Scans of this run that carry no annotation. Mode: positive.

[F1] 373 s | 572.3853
184.076 ... 100
104.108 ... 33
554.356 ... 14
389.305 ... 8
410.898 ... 7
168.946 ... 7
530.495 ... 6
487.946 ... 5
311.270 ... 5
541.508 ... 5
404.885 ... 5
539.989 ... 5
259.113 ... 5
472.896 ... 5
552.864 ... 4
550.013 ... 4
177.163 ... 4
226.886 ... 4
334.163 ... 3
495.272 ... 3
555.372 ... 3
566.547 ... 3
444.311 ... 3
319.186 ... 3
342.933 ... 3
531.138 ... 3
568.578 ... 2
503.763 ... 2
500.960 ... 2
293.200 ... 2
258.268 ... 1

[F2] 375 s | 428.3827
428.379 ... 100
208.065 ... 28
278.182 ... 27
353.764 ... 27
273.900 ... 26
390.294 ... 25
393.185 ... 25
144.094 ... 24
208.926 ... 24
361.812 ... 24
370.313 ... 21
233.071 ... 19
411.823 ... 18
165.087 ... 18
287.792 ... 17
311.285 ... 17
185.076 ... 16
249.181 ... 15
372.682 ... 12
286.851 ... 8
394.810 ... 6

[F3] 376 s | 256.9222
251.910 ... 100
234.895 ... 52
246.903 ... 47
233.897 ... 39
83.088 ... 28
215.944 ... 28
210.887 ... 23
202.879 ... 22
115.967 ... 22
217.891 ... 21
113.094 ... 21
133.977 ... 17
239.165 ... 17
215.881 ... 16
216.886 ... 16
242.985 ... 14
193.868 ... 14
239.123 ... 14
192.869 ... 7

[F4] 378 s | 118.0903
118.089 ... 100
98.977 ... 16

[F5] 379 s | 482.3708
104.108 ... 100
480.348 ... 50
341.306 ... 36
184.070 ... 36
292.039 ... 21
480.238 ... 18
269.933 ... 18
125.001 ... 18
240.093 ... 17
242.112 ... 16
468.935 ... 16
480.571 ... 15
112.120 ... 14
234.976 ... 12
265.139 ... 11
470.782 ... 11
470.072 ... 10
407.766 ... 9
403.707 ... 8
217.207 ... 4

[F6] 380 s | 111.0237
98.009 ... 100
109.021 ... 90
100.016 ... 49
88.008 ... 38
97.013 ... 38
93.101 ... 34
97.029 ... 32
97.932 ... 21
99.861 ... 15

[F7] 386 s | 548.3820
184.081 ... 100
537.005 ... 86
244.937 ... 80
104.107 ... 54
258.119 ... 51
444.012 ... 46
530.287 ... 45
494.002 ... 44
503.681 ... 43
387.734 ... 43
331.745 ... 42
365.316 ... 42
460.817 ... 40
304.930 ... 39
398.855 ... 37
318.026 ... 37
430.996 ... 37
331.706 ... 36
528.990 ... 36
334.988 ... 34
546.284 ... 32
269.036 ... 29
409.395 ... 26
497.775 ... 26
377.810 ... 23
538.845 ... 21
263.134 ... 16
477.129 ... 15
519.410 ... 11

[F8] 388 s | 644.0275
592.024 ... 100
579.681 ... 95
245.064 ... 94
402.747 ... 94
598.679 ... 80
138.056 ... 79
168.089 ... 77
602.039 ... 77
548.986 ... 75
408.707 ... 72
584.129 ... 56
552.353 ... 55
420.043 ... 54
596.574 ... 52
608.780 ... 49
608.662 ... 47
611.816 ... 14

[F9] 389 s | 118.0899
118.087 ... 100
113.962 ... 16

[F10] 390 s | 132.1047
132.102 ... 100
86.098 ... 40
87.099 ... 17

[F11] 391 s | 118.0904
118.088 ... 100
117.959 ... 29

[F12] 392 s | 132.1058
132.103 ... 100
86.099 ... 53
101.009 ... 15
117.959 ... 15
100.009 ... 14
111.017 ... 13
91.006 ... 11
86.120 ... 10
113.965 ... 10
87.102 ... 5

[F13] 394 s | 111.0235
100.015 ... 100
84.000 ... 35
79.019 ... 28
87.004 ... 27
92.010 ... 26
109.025 ... 23
88.024 ... 22
98.019 ... 10
98.954 ... 5

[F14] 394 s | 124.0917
124.088 ... 100
124.042 ... 75
123.119 ... 23

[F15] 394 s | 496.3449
496.340 ... 100
124.998 ... 35
463.101 ... 31
213.163 ... 28
479.786 ... 27
444.722 ... 26
416.742 ... 22
453.783 ... 22
393.247 ... 21
256.899 ... 20
326.258 ... 20
472.851 ... 18
184.078 ... 16
449.106 ... 14
433.737 ... 12
366.694 ... 10
420.823 ... 10
452.170 ... 9
383.444 ... 5

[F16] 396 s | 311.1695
240.104 ... 100
253.081 ... 38
307.170 ... 33
253.962 ... 31
287.858 ... 29
181.030 ... 28
234.954 ... 26
293.830 ... 25
200.022 ... 24
227.001 ... 23
195.036 ... 22
309.168 ... 22
221.133 ... 21
262.154 ... 20
199.924 ... 18
163.146 ... 18
271.085 ... 17
279.027 ... 17
291.838 ... 15
283.116 ... 15
293.246 ... 14
183.208 ... 14
260.009 ... 14
291.882 ... 13
279.154 ... 10

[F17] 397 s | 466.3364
294.317 ... 100
425.308 ... 64
449.330 ... 54
450.329 ... 50
142.028 ... 48
225.058 ... 44
393.291 ... 44
460.162 ... 44
438.866 ... 43
327.318 ... 39
313.331 ... 36
448.313 ... 31
369.790 ... 30
443.981 ... 28
270.865 ... 24
445.886 ... 23
425.367 ... 15
313.191 ... 11

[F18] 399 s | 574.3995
184.074 ... 100
447.267 ... 11
406.184 ... 11
537.992 ... 11
104.110 ... 11
528.999 ... 11
184.164 ... 10
258.122 ... 10
548.802 ... 10
443.155 ... 9
570.915 ... 9
406.772 ... 9
291.128 ... 8
515.018 ... 8
189.131 ... 7
221.926 ... 7
530.999 ... 7
430.722 ... 6
253.981 ... 6
556.381 ... 5
386.324 ... 4
327.209 ... 3
389.200 ... 3
450.721 ... 3

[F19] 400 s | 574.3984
184.074 ... 100
104.108 ... 38
373.828 ... 27
139.036 ... 23
336.919 ... 22
395.730 ... 19
497.307 ... 17
517.273 ... 15
273.150 ... 15
274.092 ... 15
337.150 ... 15
356.909 ... 13
347.888 ... 13
539.985 ... 12
517.738 ... 11
535.706 ... 11
319.221 ... 11
350.708 ... 11
369.898 ... 11
321.237 ... 8
530.718 ... 6
242.037 ... 4
272.849 ... 4

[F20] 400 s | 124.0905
124.090 ... 100
114.019 ... 21
106.994 ... 15

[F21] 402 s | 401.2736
378.010 ... 100
150.984 ... 69
117.960 ... 67
145.065 ... 66
358.988 ... 64
301.100 ... 61
359.981 ... 60
230.102 ... 58
285.225 ... 58
111.041 ... 55
176.058 ... 54
342.752 ... 52
316.166 ... 50
355.838 ... 48
319.904 ... 48
181.049 ... 44
367.996 ... 43
336.300 ... 39
376.942 ... 38
143.004 ... 33
399.284 ... 24
148.965 ... 15
227.913 ... 15

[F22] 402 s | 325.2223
261.891 ... 100
279.906 ... 78
291.230 ... 71
213.196 ... 68
123.123 ... 52
192.875 ... 48
291.880 ... 48
284.896 ... 45
279.151 ... 44
263.898 ... 34
303.258 ... 30
265.833 ... 24
209.084 ... 20
309.216 ... 12

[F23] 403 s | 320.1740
256.025 ... 100
309.163 ... 92
314.031 ... 61
308.662 ... 60
258.015 ... 58
274.039 ... 55
309.663 ... 47
284.026 ... 41
240.108 ... 37
260.003 ... 31
240.992 ... 29
296.131 ... 29
196.958 ... 28
298.153 ... 27
85.104 ... 27
104.107 ... 26
224.957 ... 26
213.907 ... 24
299.683 ... 24
209.148 ... 23
246.845 ... 23
278.253 ... 23
279.177 ... 23
241.107 ... 23
316.020 ... 23
239.997 ... 21
169.192 ... 21
285.016 ... 20
274.943 ... 20
312.020 ... 20
201.930 ... 19
269.152 ... 19
220.997 ... 18
184.069 ... 18
267.258 ... 17
287.005 ... 17

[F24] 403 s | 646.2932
226.016 ... 100
485.274 ... 89
458.274 ... 61
573.313 ... 61
644.018 ... 58
267.993 ... 55
288.974 ... 52
506.350 ... 52
206.052 ... 50
387.283 ... 50
305.976 ... 49
644.286 ... 49
227.034 ... 48
104.111 ... 42
487.307 ... 41
227.009 ... 39
240.098 ... 39
124.082 ... 38
462.319 ... 38
362.313 ... 36
397.322 ... 36
346.000 ... 33
384.849 ... 33
631.889 ... 33
524.377 ... 32
621.754 ... 31
507.343 ... 30
525.242 ... 30
206.129 ... 28
541.242 ... 28
546.362 ... 25
439.968 ... 20
486.270 ... 20
230.911 ... 16
359.821 ... 16
644.245 ... 16

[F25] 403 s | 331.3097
272.987 ... 100
314.016 ... 96
256.023 ... 74
251.974 ... 46
309.663 ... 42
240.098 ... 42
274.985 ... 38
316.014 ... 38
274.029 ... 37
95.087 ... 35
276.036 ... 33
258.003 ... 33
231.930 ... 32
259.007 ... 32
284.017 ... 27
166.059 ... 26
275.992 ... 25
198.087 ... 25
316.043 ... 24
320.167 ... 24
241.110 ... 24
298.151 ... 23
265.146 ... 22
285.995 ... 22
315.040 ... 22
239.997 ... 22
254.958 ... 22
174.987 ... 21
331.312 ... 21
118.985 ... 21
178.997 ... 21
123.120 ... 20
190.999 ... 20
314.115 ... 20
312.011 ... 19
183.050 ... 19

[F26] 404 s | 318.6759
307.162 ... 100
256.022 ... 88
314.034 ... 85
184.072 ... 67
240.000 ... 53
123.114 ... 52
296.120 ... 49
274.032 ... 48
267.272 ... 46
288.258 ... 45
224.000 ... 37
309.159 ... 37
198.932 ... 36
255.015 ... 35
86.106 ... 32
111.118 ... 31
199.938 ... 31
274.985 ... 31
259.994 ... 30
185.075 ... 28
188.130 ... 28
298.162 ... 26
195.939 ... 25
240.103 ... 25
170.941 ... 24
284.021 ... 24
184.099 ... 24
209.936 ... 24
220.943 ... 23
181.959 ... 22
258.023 ... 22
258.000 ... 22
255.990 ... 20
272.967 ... 20
223.094 ... 19
314.125 ... 19

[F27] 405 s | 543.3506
487.279 ... 100
104.109 ... 47
543.347 ... 36
488.278 ... 7
507.511 ... 7
506.296 ... 7
341.314 ... 6
488.308 ... 5
502.022 ... 5
439.201 ... 5
516.979 ... 4
209.038 ... 4
507.254 ... 4
366.233 ... 4
184.073 ... 4
351.240 ... 4
461.234 ... 4
469.217 ... 4
176.994 ... 4
506.345 ... 4
173.124 ... 4
185.081 ... 3
341.245 ... 3
513.799 ... 3
514.303 ... 3
334.967 ... 3
240.068 ... 2
541.228 ... 2
432.257 ... 2
523.287 ... 1
487.531 ... 1
489.098 ... 1
448.111 ... 1

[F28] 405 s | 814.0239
184.073 ... 100
104.112 ... 80
814.027 ... 76
524.374 ... 60
506.371 ... 40
358.149 ... 32
702.442 ... 29
646.252 ... 26
427.887 ... 25
507.365 ... 25
811.612 ... 24
183.154 ... 21
746.388 ... 21
499.876 ... 20
639.017 ... 20
421.248 ... 20
308.907 ... 19
397.895 ... 19
497.294 ... 19
668.323 ... 19
323.147 ... 18
341.294 ... 18
241.150 ... 18
683.350 ... 18
683.413 ... 17
137.093 ... 17
559.551 ... 16
682.192 ... 16
650.270 ... 15
546.358 ... 15
573.857 ... 15
525.389 ... 15
385.219 ... 15
655.268 ... 14
487.103 ... 13
810.613 ... 13

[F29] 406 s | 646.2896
288.971 ... 100
393.938 ... 96
365.968 ... 80
102.075 ... 76
439.876 ... 74
590.922 ... 70
119.088 ... 69
239.994 ... 69
304.948 ... 64
644.031 ... 64
644.288 ... 64
104.105 ... 62
506.370 ... 62
546.412 ... 61
174.979 ... 61
546.352 ... 60
193.114 ... 59
542.760 ... 58
163.984 ... 56
524.351 ... 56
226.010 ... 54
419.145 ... 53
444.389 ... 53
643.991 ... 49
524.238 ... 44
627.245 ... 44
553.152 ... 43
621.865 ... 39
628.286 ... 39
305.973 ... 37
298.050 ... 36
625.699 ... 33
485.272 ... 33
457.749 ... 28
467.060 ... 27
644.426 ... 27

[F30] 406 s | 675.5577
184.074 ... 100
185.080 ... 21
125.000 ... 19
174.123 ... 7
410.713 ... 6
468.748 ... 6
551.310 ... 5
350.003 ... 5
80.949 ... 5
394.122 ... 5
219.843 ... 5
562.496 ... 5
623.090 ... 5
563.822 ... 5
186.085 ... 4
298.163 ... 4
641.268 ... 4
638.244 ... 4
657.520 ... 4
667.883 ... 4
335.191 ... 4
432.214 ... 4
484.071 ... 3
321.970 ... 3
619.252 ... 3
479.833 ... 3
479.527 ... 2
521.850 ... 2
479.986 ... 2
196.870 ... 2
481.043 ... 1
480.277 ... 1
529.666 ... 1

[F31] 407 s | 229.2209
229.218 ... 100
211.200 ... 13
165.962 ... 10
89.065 ... 9
153.128 ... 8
187.991 ... 7
191.175 ... 6
186.980 ... 2

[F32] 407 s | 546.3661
487.283 ... 100
488.281 ... 31
489.275 ... 26
341.304 ... 18
443.238 ... 18
526.492 ... 16
400.181 ... 14
544.338 ... 13
220.110 ... 13
401.771 ... 12
146.981 ... 11
104.106 ... 10
119.962 ... 10
249.065 ... 8
449.756 ... 8
237.102 ... 7
441.232 ... 6
488.573 ... 3
489.930 ... 2

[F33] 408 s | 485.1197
97.069 ... 100
249.144 ... 93
364.314 ... 93
444.224 ... 67
125.102 ... 64
385.263 ... 63
403.086 ... 62
429.105 ... 62
483.286 ... 58
308.239 ... 56
177.000 ... 54
374.783 ... 51
462.972 ... 51
350.214 ... 46
399.703 ... 45
375.021 ... 43
298.082 ... 22
271.084 ... 13

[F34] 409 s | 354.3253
331.292 ... 100
334.952 ... 67
156.004 ... 61
310.138 ... 61
148.088 ... 59
279.228 ... 51
159.116 ... 48
207.114 ... 45
328.846 ... 42
311.290 ... 41
313.199 ... 37
335.253 ... 32
198.046 ... 28
174.056 ... 25
207.047 ... 25
234.970 ... 21
284.220 ... 18
284.257 ... 17
334.039 ... 13
284.768 ... 12

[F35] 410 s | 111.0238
100.013 ... 100
97.011 ... 77
98.010 ... 38
101.009 ... 32
79.002 ... 28
109.020 ... 26
79.022 ... 23
88.025 ... 23
108.869 ... 11

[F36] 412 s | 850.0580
807.998 ... 100
825.230 ... 32
809.005 ... 24
761.836 ... 20
227.929 ... 18
388.992 ... 17
286.097 ... 16
850.057 ... 16
435.106 ... 14
832.568 ... 13
486.884 ... 13
526.804 ... 13
156.080 ... 12
423.203 ... 12
129.099 ... 12
620.264 ... 12
753.556 ... 12
756.765 ... 12
418.227 ... 11
550.307 ... 11
489.194 ... 11
164.961 ... 11
246.913 ... 11
560.635 ... 11
808.145 ... 10
756.817 ... 10
319.922 ... 9
545.005 ... 9
811.695 ... 9
514.799 ... 9
284.211 ... 9
373.923 ... 9
393.336 ... 9
307.129 ... 8
675.956 ... 8
543.954 ... 8

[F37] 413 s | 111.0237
97.012 ... 100
91.011 ... 69
100.014 ... 67
103.958 ... 49
102.023 ... 23

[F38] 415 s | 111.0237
100.015 ... 100
98.005 ... 86
79.023 ... 77
97.008 ... 76
98.962 ... 64
88.005 ... 58

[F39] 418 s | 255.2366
219.202 ... 100
255.233 ... 58
237.217 ... 52
135.124 ... 43
153.127 ... 42
231.905 ... 34
95.086 ... 32
97.109 ... 32
123.119 ... 30
248.917 ... 26
227.188 ... 24
111.081 ... 23
238.131 ... 23
214.098 ... 21
215.896 ... 21
233.904 ... 20

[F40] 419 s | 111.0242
109.024 ... 100
111.022 ... 33
88.030 ... 27
98.012 ... 27
97.012 ... 26
107.015 ... 17
105.948 ... 15
88.998 ... 3

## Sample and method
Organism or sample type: Homo sapiens
Acquired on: maXis
Study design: Cultures of human cells and their media were analysed by LC-MS on a maXis instrument.
Preparation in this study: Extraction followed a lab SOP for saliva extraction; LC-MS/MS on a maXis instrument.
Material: cell culture
Method: maXis
Data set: Human cell cultures
